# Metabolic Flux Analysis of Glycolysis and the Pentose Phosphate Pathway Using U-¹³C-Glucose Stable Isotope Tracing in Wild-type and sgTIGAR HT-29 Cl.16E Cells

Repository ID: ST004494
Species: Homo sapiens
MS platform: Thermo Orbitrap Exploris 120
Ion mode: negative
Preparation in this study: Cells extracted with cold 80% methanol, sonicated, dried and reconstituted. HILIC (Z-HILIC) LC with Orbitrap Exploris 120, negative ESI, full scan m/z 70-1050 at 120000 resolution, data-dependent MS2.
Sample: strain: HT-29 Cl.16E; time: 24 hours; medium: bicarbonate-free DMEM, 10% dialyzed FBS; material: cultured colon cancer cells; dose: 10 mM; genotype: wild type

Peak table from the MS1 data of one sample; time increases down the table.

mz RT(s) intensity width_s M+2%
620.1633 347 7.2e5 2 -
616.1499 347 5.2e5 2 -
293.0983 347 5.2e5 2 -
627.1869 347 3.5e5 2 -
168.9893 347 3.2e5 11 -
674.7823 347 3.0e5 4 -
322.0444 347 2.7e5 2 -
352.8611 347 2.3e5 8 -
629.1936 347 1.9e6 2 -
388.0650 347 1.8e6 2 4
631.2003 347 1.8e6 2 -
301.1251 347 1.8e6 2 -
621.1668 347 1.4e6 2 -
391.0751 347 1.1e6 2 -
397.0951 347 9.8e5 2 -
290.0882 347 8.6e5 2 -
623.1735 347 7.9e5 2 -
398.0985 347 5.2e5 2 -
299.1184 347 4.1e5 2 -
628.1903 347 4.1e5 2 -
130.0874 347 3.6e5 17 -
772.7596 347 2.9e5 4 -
327.0614 347 1.9e5 2 -
652.8005 347 5.8e5 5 -
381.0913 347 2.8e5 2 -
298.9893 347 2.6e5 4 -
296.9825 347 2.6e5 3 -
870.7361 347 2.1e5 7 -
137.0277 347 1.2e6 1 -
133.0143 347 1.1e6 2 -
456.8462 347 7.0e5 5 -
115.0037 347 3.5e5 1 -
198.8991 347 2.4e5 8 -
570.7970 347 1.9e5 7 -
119.0171 348 8.1e5 1 -
554.8229 348 7.5e5 5 -
118.0138 348 7.3e5 1 -
91.0505 348 5.6e5 16 -
576.8051 348 3.7e5 3 -
433.1060 348 6.0e5 2 -
92.0345 348 5.1e5 5 -
296.8202 348 1.9e5 2 -
115.0037 348 1.0e6 1 -
247.0320 348 4.4e5 2 -
174.9884 348 2.4e5 7 -
410.0184 349 9.6e5 2 -
408.0117 349 7.2e5 2 -
696.0436 349 6.8e5 2 -
409.0151 349 3.4e5 2 -
116.0717 349 2.6e5 60 -
797.0312 349 2.5e5 1 -
402.9949 349 2.5e5 2 -
203.0230 349 2.2e5 3 -
593.0501 349 2.0e5 2 -
699.0536 349 1.3e6 2 5
411.0218 349 1.2e6 2 -
698.0503 349 9.9e5 2 -
691.0265 349 3.0e5 1 -
720.0326 349 2.9e5 2 -
331.0555 349 2.0e5 2 -
818.0092 349 1.9e5 2 -
141.0170 349 1.6e6 5 -
601.0765 349 1.0e6 2 -
570.0647 349 9.3e5 2 -
600.0733 349 8.2e5 2 -
92.0345 349 6.5e5 3 -
598.0667 349 5.1e5 2 -
721.0359 349 3.6e5 2 -
819.0133 349 2.2e5 2 -
117.0104 350 1.5e6 2 -
241.0119 350 9.0e5 2 -
565.0480 350 3.3e5 2 -
550.9977 350 3.0e5 2 -
552.0014 350 2.8e5 1 -
114.0561 350 2.6e5 17 -
454.0243 350 2.3e5 2 -
812.1127 350 3.2e5 2 -
453.0209 350 2.6e5 2 -
427.9640 350 2.5e5 2 -
811.1089 350 2.4e5 2 -
665.0600 350 2.2e5 2 -
455.0275 350 1.9e5 2 -
514.0327 350 3.1e5 2 24
639.0003 350 2.6e5 2 -
513.0293 350 2.4e5 2 -
120.0316 350 2.4e5 60 -
85.0043 350 2.4e5 9 -
660.9825 350 2.2e5 1 -
664.0563 350 2.1e5 1 -
112.0517 350 5.1e5 13 -
430.0356 350 5.0e5 2 -
171.9913 350 4.5e5 2 -
643.0776 350 2.8e5 2 -
429.0322 350 2.3e5 2 -
115.0037 351 1.9e6 6 -
74.0239 351 1.2e6 6 -
74.9998 351 3.8e5 6 -
642.0748 351 2.8e5 2 -
274.0085 351 2.3e5 2 -
644.0811 351 2.1e5 2 -
90.0188 351 2.1e5 5 -
120.9809 351 1.9e6 2 -
519.0412 351 1.1e6 2 -
443.0462 351 9.1e5 3 -
730.0769 351 7.1e5 2 -
197.0398 351 6.8e5 2 -
150.9707 351 6.5e5 2 -
80.9633 351 3.1e5 2 -
88.0404 351 2.1e5 3 -
843.1358 351 1.8e6 2 -
865.1181 351 1.3e6 2 7
501.0307 351 1.1e6 2 -
158.9254 351 1.0e6 2 -
71.0139 351 5.1e5 6 -
941.1124 351 4.1e5 2 -
476.0784 351 3.7e5 2 -
200.9472 351 3.0e5 2 -
271.9843 351 2.5e5 2 -
72.0172 351 2.2e5 6 -
387.9718 351 2.2e5 2 -
712.0665 351 2.1e5 2 -
232.0105 351 1.5e6 3 -
117.0104 351 1.4e6 5 -
111.0089 351 1.3e6 2 -
112.0121 351 7.7e5 2 -
134.0176 351 7.3e5 5 -
752.0599 351 6.5e5 3 -
523.0126 351 3.9e5 2 -
403.0537 351 2.8e5 2 -
614.0895 351 2.6e5 2 -
102.9703 351 1.9e5 2 -
196.0365 352 1.5e6 4 -
654.0822 352 1.2e6 2 -
311.9769 352 7.2e5 2 -
308.0054 352 6.5e5 3 -
963.0948 352 4.4e5 2 -
676.0643 352 3.5e5 3 -
887.1003 352 2.9e5 2 -
985.0769 352 2.4e5 2 -
409.9537 352 2.2e5 3 -
850.0359 352 2.0e5 3 -
111.0088 352 1.6e6 2 -
112.0517 352 1.1e6 2 -
541.0231 352 5.4e5 3 -
774.0417 352 3.5e5 2 -
87.0087 352 3.4e5 4 -
872.0184 352 2.6e5 1 -
364.9677 352 2.1e5 4 -
300.8662 352 2.0e5 4 -
195.0331 353 1.6e6 5 -
196.8948 353 1.2e6 2 -
113.0155 353 8.7e5 5 -
329.9874 353 5.5e5 4 -
563.0051 353 4.0e5 2 -
660.9825 353 2.7e5 2 -
194.9465 353 6.7e5 2 -
114.0189 353 6.0e5 5 -
351.9692 353 5.2e5 2 -
318.8768 353 4.8e5 3 -
427.9642 353 2.3e5 2 -
547.9232 353 2.2e5 2 -
471.9281 353 2.2e5 2 -
134.0176 353 6.1e5 3 -
219.0623 354 2.1e5 2 20
134.0361 354 4.4e5 1 -
216.9285 354 3.0e5 5 -
469.0978 354 2.0e5 2 -
132.0294 354 3.8e5 1 -
456.8462 354 2.6e5 5 -
165.0193 354 2.4e5 2 -
178.0259 354 6.4e5 1 -
179.0293 354 6.1e5 1 -
130.0227 354 2.7e5 1 -
336.8874 354 2.6e5 5 -
149.0092 354 2.3e5 3 -
203.0674 354 2.3e5 2 -
89.0429 355 1.3e6 1 -
134.8947 355 3.3e5 4 -
260.8923 355 2.8e5 7 -
342.8954 355 2.2e5 7 -
165.0193 355 4.0e5 2 -
131.0260 355 3.9e5 1 -
118.0139 356 1.7e6 2 -
130.0227 356 9.7e5 1 -
121.0295 356 2.7e5 4 -
176.0192 356 4.6e5 1 -
265.0426 356 2.0e6 2 -
282.9577 356 4.7e5 8 -
173.0091 356 2.6e5 8 -
385.0014 356 2.4e5 2 -
238.9104 356 2.0e5 8 -
115.0222 356 1.4e6 3 -
87.0362 356 1.3e6 2 -
116.0256 356 1.2e6 2 -
177.0226 356 1.2e6 3 -
86.0328 356 1.1e6 2 -
130.0227 356 1.0e6 1 -
175.0159 356 7.0e5 2 -
114.0189 356 6.6e5 2 -
131.0261 356 5.6e5 2 -
85.0295 356 5.1e5 2 -
129.0194 356 5.1e5 3 -
296.0565 357 4.1e5 2 -
74.0239 357 1.5e6 3 -
73.0206 357 7.4e5 3 -
119.0171 357 2.0e6 2 -
364.9607 357 2.5e5 7 -
200.9546 358 2.2e5 8 -
327.0705 358 3.9e5 3 -
135.0210 359 1.9e6 2 -
134.8947 359 3.7e5 4 -
194.9058 359 9.8e5 4 -
146.9660 359 7.0e5 4 -
116.9286 359 5.3e5 2 -
134.0472 359 3.6e5 20 -
241.0595 360 2.9e5 3 -
111.0088 361 5.6e5 1 -
172.0008 361 3.1e5 1 -
113.0155 361 3.0e5 1 -
440.1324 361 2.4e5 3 -
145.0618 361 3.1e5 1 -
194.0684 361 6.6e5 1 -
145.0619 361 6.5e5 2 -
92.0345 361 6.3e5 3 -
402.9949 361 4.2e5 3 -
148.0720 361 3.2e5 2 -
171.0411 361 2.3e5 2 -
411.0217 362 1.7e6 3 3
74.0247 362 1.3e6 2 21
408.0117 362 8.5e5 3 -
195.0718 362 8.2e5 2 -
91.0504 362 5.4e5 11 -
205.0740 362 5.3e5 1 -
210.0907 362 2.9e5 1 -
147.0686 362 2.3e5 2 -
115.0037 362 2.0e6 2 -
410.0184 362 1.3e6 3 -
113.0155 362 5.4e5 3 -
409.0151 362 5.0e5 3 -
116.0256 362 2.4e5 6 -
203.0674 362 1.7e6 2 -
111.0088 362 9.7e5 6 -
208.0841 362 9.3e5 2 -
196.0365 362 9.2e5 5 -
207.0808 362 7.4e5 2 -
197.0398 362 4.5e5 3 -
115.0222 362 4.0e5 7 -
122.9853 362 3.8e5 2 -
185.0568 362 3.7e5 2 -
209.0875 362 3.0e5 2 -
74.9998 362 2.8e5 8 -
206.0774 362 2.8e5 2 -
178.9727 362 2.4e5 12 -
190.0736 362 2.2e5 2 -
239.0166 362 2.2e5 6 -
128.0354 363 3.8e5 7 -
193.0651 363 1.4e6 1 -
202.0788 363 7.3e5 5 -
92.0345 363 5.6e5 2 -
280.0356 363 4.9e5 4 -
646.1679 363 3.9e5 4 -
203.0866 363 3.8e5 6 -
195.0331 363 1.1e6 6 -
630.1939 363 7.7e5 5 -
813.2605 363 4.7e5 4 8
791.2781 363 4.7e5 3 -
154.0622 363 4.6e5 2 -
750.1531 363 2.9e5 6 -
728.1710 363 2.6e5 5 -
829.2341 363 2.3e5 4 -
117.0104 363 1.6e6 4 -
608.2120 363 7.6e5 4 -
712.1973 363 4.3e5 6 -
134.0370 363 3.9e5 1 -
194.0298 363 3.8e5 3 -
201.0710 363 3.7e5 4 -
135.0404 364 1.3e6 1 -
122.9853 364 4.8e5 5 -
178.0461 364 4.0e5 2 -
116.0071 364 3.1e5 7 -
91.0311 364 1.9e5 7 -
141.0170 364 1.9e6 19 -
136.0437 364 1.7e6 2 -
179.0495 364 5.0e5 2 -
132.0303 364 5.0e5 2 -
327.0705 364 4.4e5 3 -
246.0731 364 2.0e5 2 -
135.0403 364 1.5e6 2 -
92.0345 364 5.3e5 7 -
130.0874 364 3.0e5 97 -
114.0561 364 2.2e5 81 -
169.0464 364 4.6e5 3 -
72.9931 364 2.0e5 11 -
529.1310 365 6.2e5 7 4
116.9286 365 4.0e5 3 -
203.0231 365 2.4e5 15 -
204.9883 365 2.3e5 6 -
154.0622 366 5.7e5 5 -
118.0510 366 2.6e5 7 -
545.1048 366 2.5e5 7 -
567.0868 366 2.7e5 8 -
259.0224 366 1.2e6 2 -
551.1130 366 2.5e5 7 -
203.0147 368 2.1e5 3 -
358.0843 369 4.4e5 2 -
146.9660 369 2.3e5 3 -
441.1029 369 2.7e5 3 14
197.0398 370 1.0e6 1 -
439.0963 370 4.6e5 3 11
91.0505 370 3.6e5 4 -
444.1131 370 3.3e5 3 -
443.1096 370 2.9e5 3 -
241.0014 370 2.9e5 2 -
239.9981 370 2.3e5 2 -
113.0155 370 1.4e6 1 -
112.0122 370 1.3e6 1 -
115.0222 370 9.4e5 1 -
114.0189 370 8.8e5 1 -
116.0256 370 5.3e5 1 -
87.0087 370 3.6e5 1 -
173.0091 370 3.3e5 1 -
175.0159 370 3.2e5 1 -
516.1068 370 2.2e5 2 -
281.0280 370 4.9e5 1 -
200.9451 370 3.3e5 2 -
363.0099 370 3.0e5 1 -
275.0079 370 1.9e5 1 -
134.8947 371 5.6e5 6 -
196.8853 371 1.0e6 2 -
116.9285 371 7.2e5 1 -
377.9936 371 5.7e5 2 -
176.9169 371 4.4e5 2 -
617.8919 371 3.6e5 2 -
497.9428 371 2.8e5 2 -
737.8421 371 2.6e5 1 -
79.9573 371 2.5e5 2 -
639.8731 371 2.0e5 2 -
218.9052 371 2.0e5 2 -
179.8826 371 1.0e6 2 -
456.8081 371 6.4e5 2 -
97.9595 371 6.3e5 2 -
336.8589 371 5.4e5 2 -
576.7570 371 3.0e5 2 -
260.8395 371 2.7e5 1 -
519.9243 371 2.4e5 2 -
118.9421 371 2.2e5 3 -
238.8914 371 2.0e5 3 -
168.0431 371 1.6e6 4 -
78.9591 371 1.4e6 2 -
174.9374 371 1.3e6 3 -
236.8837 371 2.7e5 2 -
593.0918 371 2.5e5 2 -
136.8917 371 2.1e5 5 -
600.1153 372 8.4e5 3 -
249.0382 372 7.8e5 2 -
599.1119 372 7.0e5 3 -
601.1186 372 6.9e5 2 26
358.8407 372 2.1e5 2 -
594.0951 372 7.1e5 2 17
297.0002 372 6.1e5 2 -
200.9451 372 4.1e5 2 -
252.9148 372 3.1e5 3 -
260.8733 372 2.8e5 3 -
299.0069 372 2.7e5 2 -
196.8948 372 2.3e5 1 -
293.9971 372 2.0e5 2 -
113.0155 372 1.2e6 1 -
197.0399 372 9.0e5 1 -
114.0189 372 8.2e5 1 -
294.9934 372 5.9e5 2 -
116.0256 372 4.9e5 1 -
173.0092 372 3.4e5 1 -
175.0158 372 3.0e5 1 -
300.0104 372 2.3e5 2 -
241.0014 373 3.6e5 1 -
239.9980 373 3.0e5 1 -
236.9880 373 2.0e5 1 -
133.0143 373 1.9e6 2 -
119.0171 373 1.3e6 3 -
118.0138 373 1.1e6 2 -
115.0037 373 7.7e5 6 -
117.0104 373 4.9e5 6 -
135.0210 373 1.3e6 4 -
141.0170 374 1.7e6 3 -
194.9058 374 9.5e5 2 -
146.9660 374 6.3e5 2 -
282.9577 374 2.2e5 2 -
133.0143 374 1.4e6 2 -
119.0171 374 9.1e5 4 -
134.0472 374 6.2e5 2 -
241.0595 375 3.6e5 3 16
114.0188 375 3.5e5 1 -
313.9951 375 2.6e5 4 -
239.9980 375 2.3e5 2 -
197.0398 375 5.6e5 1 -
259.0225 375 1.8e6 2 -
187.9957 375 1.0e6 1 -
195.0331 376 1.6e6 2 -
113.0155 376 8.8e5 2 -
240.0369 376 3.7e5 3 -
